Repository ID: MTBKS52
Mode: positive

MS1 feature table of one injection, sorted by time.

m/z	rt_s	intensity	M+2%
206.429	1078	1.6e1	-
109.023	1078	1.4e1	-
498.713	1078	1.3e1	-
338.842	1078	5.0e1	-
146.976	1079	1.9e1	-
472.761	1079	1.2e1	-
194.923	1079	1.0e1	-
655.606	1079	1.0e1	-
284.368	1079	1.0e1	-
185.961	1079	4.1e1	-
236.945	1079	3.4e1	-
387.812	1079	1.8e1	-
210.923	1080	4.6e1	-
415.758	1080	1.9e1	-
208.939	1080	1.3e1	-
103.958	1080	1.2e1	-
133.971	1080	2.3e1	-
185.919	1080	2.1e1	-
232.951	1080	1.6e1	-
307.858	1080	1.6e1	-
109.020	1080	1.5e1	-
136.461	1080	1.1e1	-
402.836	1080	1.1e1	-
130.012	1080	1.0e1	-
386.832	1081	3.6e1	-
455.763	1081	3.0e1	-
350.868	1081	2.7e1	-
213.896	1081	2.4e1	-
140.959	1081	2.0e1	-
125.971	1081	1.6e1	-
543.664	1081	1.4e1	-
148.470	1081	1.2e1	-
274.867	1081	1.1e1	-
103.954	1081	1.0e1	-
230.883	1081	1.0e1	-
338.845	1081	4.7e1	-
144.982	1081	2.8e1	-
246.864	1081	2.5e1	-
127.457	1081	2.0e1	-
453.777	1081	1.9e1	-
339.841	1082	1.7e1	-
490.727	1082	1.6e1	-
134.477	1082	1.5e1	-
379.878	1082	1.0e1	-
449.795	1082	1.0e1	-
309.844	1082	2.3e1	-
461.731	1082	1.4e1	-
474.752	1082	1.1e1	-
539.699	1082	9.7e0	-
259.882	1083	2.7e1	-
223.912	1083	2.4e1	-
117.961	1083	1.2e1	-
186.418	1083	9.7e0	-
275.890	1083	3.7e1	-
363.793	1083	2.6e1	-
195.919	1083	1.3e1	-
498.697	1083	9.1e0	-
579.658	1084	1.5e1	-
607.670	1084	1.3e1	-
159.969	1085	5.1e1	-
410.770	1085	2.5e1	-
607.653	1085	1.5e1	-
414.746	1085	5.1e1	-
165.449	1085	4.3e1	-
345.823	1085	9.1e0	-
223.915	1086	1.9e1	-
256.892	1086	1.9e1	-
166.451	1086	1.0e1	-
217.859	1086	1.2e1	-
148.474	1086	9.1e0	-
338.841	1087	5.1e1	-
110.521	1087	1.3e1	-
249.391	1087	1.7e1	-
195.924	1087	1.5e1	-
136.460	1087	1.3e1	-
203.403	1087	1.1e1	-
305.874	1088	4.1e1	-
156.966	1088	2.0e1	-
455.762	1088	2.0e1	-
462.727	1088	1.0e1	-
126.962	1088	2.6e1	-
241.885	1089	3.1e1	-
415.753	1089	2.0e1	-
191.931	1089	1.9e1	-
412.743	1089	1.5e1	-
310.849	1089	5.1e1	-
259.886	1089	3.1e1	-
363.787	1089	3.0e1	-
304.890	1089	2.2e1	-
144.935	1089	2.1e1	-
112.017	1089	2.0e1	-
293.846	1090	5.2e1	-
287.893	1090	5.2e1	-
303.884	1090	3.1e1	-
131.931	1090	1.6e1	-
480.705	1090	1.4e1	-
165.447	1091	3.3e1	-
185.921	1091	1.5e1	-
509.711	1091	1.3e1	-
185.968	1091	1.8e1	-
156.969	1091	1.6e1	-
158.006	1091	1.0e1	-
410.774	1092	2.9e1	-
244.864	1092	2.4e1	-
603.591	1092	1.0e1	-
369.757	1092	9.1e0	-
263.864	1092	3.2e1	-
455.766	1092	1.3e1	-
338.847	1093	4.2e1	-
100.507	1093	1.6e1	-
153.943	1093	1.1e1	-
338.842	1093	4.3e1	-
285.888	1093	1.6e1	-
187.961	1093	1.2e1	-
112.962	1094	3.5e1	-
310.847	1094	3.6e1	-
126.971	1094	1.5e1	-
509.725	1094	1.1e1	-
276.897	1095	1.9e1	-
195.923	1095	1.3e1	-
241.884	1095	2.4e1	-
410.769	1096	1.6e1	-
100.509	1096	1.2e1	-
244.868	1098	2.0e1	-
169.980	1099	1.4e1	-
107.955	1099	1.0e1	-
156.970	1100	1.6e1	-
144.938	1100	1.5e1	-
412.756	1100	1.2e1	-
256.892	1100	1.7e1	-
262.860	1100	1.3e1	-
155.973	1100	1.0e1	-
241.890	1101	2.9e1	-
210.928	1101	1.0e1	-
137.968	1102	1.4e1	-
149.949	1102	1.1e1	-
112.959	1103	2.5e1	-
154.993	1103	2.5e1	-
111.023	1103	2.4e1	-
126.965	1103	1.5e1	-
100.935	1103	1.5e1	-
166.455	1103	9.1e0	-
310.854	1104	3.2e1	-
304.889	1104	1.6e1	-
398.751	1104	9.1e0	-
146.938	1105	1.5e1	-
145.958	1105	1.5e1	-
195.918	1105	1.1e1	-
184.982	1106	1.5e1	-
414.750	1106	2.2e1	-
163.945	1106	1.4e1	-
363.788	1106	1.3e1	-
112.958	1107	2.1e1	-
293.851	1107	1.5e1	-
412.759	1107	1.1e1	-
195.920	1108	1.3e1	-
415.749	1108	1.2e1	-
140.959	1108	1.0e1	-
143.961	1109	5.1e1	-
287.887	1111	1.6e1	-
363.780	1111	1.1e1	-
117.935	1112	4.0e1	-
241.881	1112	1.5e1	-
453.774	1112	1.0e1	-
142.963	1113	4.2e1	-
111.971	1113	2.0e1	-
107.950	1113	1.7e1	-
111.029	1113	1.3e1	-
163.939	1113	1.2e1	-
263.868	1113	2.7e1	-
318.793	1113	1.0e1	-
112.961	1115	1.6e1	-
156.969	1115	1.2e1	-
338.834	1116	1.7e1	-
112.958	1116	1.6e1	-
154.979	1116	1.4e1	-
100.934	1117	2.9e1	-
246.868	1117	3.9e1	-
159.968	1117	2.1e1	-
235.874	1117	1.9e1	-
256.889	1118	1.0e1	-
408.798	1118	1.5e1	-
111.028	1120	1.2e1	-
246.865	1121	2.8e1	-
310.848	1121	1.7e1	-
193.926	1122	3.1e1	-
163.941	1122	1.6e1	-
129.957	1122	1.1e1	-
137.966	1122	9.1e0	-
107.953	1123	2.2e1	-
408.789	1123	1.7e1	-
135.947	1123	3.2e1	-
186.959	1123	2.9e1	-
146.939	1124	3.1e1	-
154.969	1125	1.3e1	-
258.889	1126	3.7e1	-
338.845	1127	1.2e1	-
100.931	1128	2.5e1	-
246.861	1128	2.4e1	-
107.950	1129	2.6e1	-
414.740	1130	1.4e1	-
114.965	1131	1.6e1	-
193.925	1132	2.0e1	-
139.967	1133	2.7e1	-
111.968	1133	9.1e0	-
163.943	1134	2.3e1	-
143.960	1135	4.1e1	-
128.954	1136	4.3e1	-
130.968	1137	4.3e1	-
258.891	1137	2.5e1	-
159.969	1138	1.9e1	-
193.920	1138	1.7e1	-
218.864	1138	9.1e0	-
246.862	1139	1.7e1	-
408.787	1140	1.1e1	-
139.964	1140	2.0e1	-
146.940	1141	2.6e1	-
112.957	1141	1.1e1	-
235.870	1142	1.0e1	-
111.026	1143	1.0e1	-
143.962	1143	3.9e1	-
241.889	1145	1.2e1	-
263.863	1145	1.8e1	-
163.943	1148	1.9e1	-
114.966	1148	1.1e1	-
146.937	1149	2.5e1	-
186.958	1150	2.6e1	-
142.964	1150	1.9e1	-
193.927	1150	1.7e1	-
107.952	1150	2.8e1	-
146.942	1150	2.3e1	-
139.963	1150	2.0e1	-
135.947	1151	4.6e1	-
112.962	1151	1.5e1	-
107.953	1154	2.4e1	-
100.933	1155	2.2e1	-
258.886	1155	2.2e1	-
263.871	1155	1.3e1	-
235.868	1156	1.2e1	-
143.962	1157	3.3e1	-
262.864	1157	1.3e1	-
186.960	1158	2.9e1	-
163.947	1159	1.8e1	-
149.951	1159	1.1e1	-
100.937	1160	2.2e1	-
145.934	1160	4.6e1	-
186.964	1160	3.0e1	-
107.951	1161	2.5e1	-
235.869	1161	1.0e1	-
143.959	1162	3.4e1	-
135.947	1162	4.1e1	-
128.951	1163	3.6e1	-
186.958	1164	2.2e1	-
146.941	1164	2.2e1	-
163.941	1165	2.1e1	-
149.958	1166	1.2e1	-
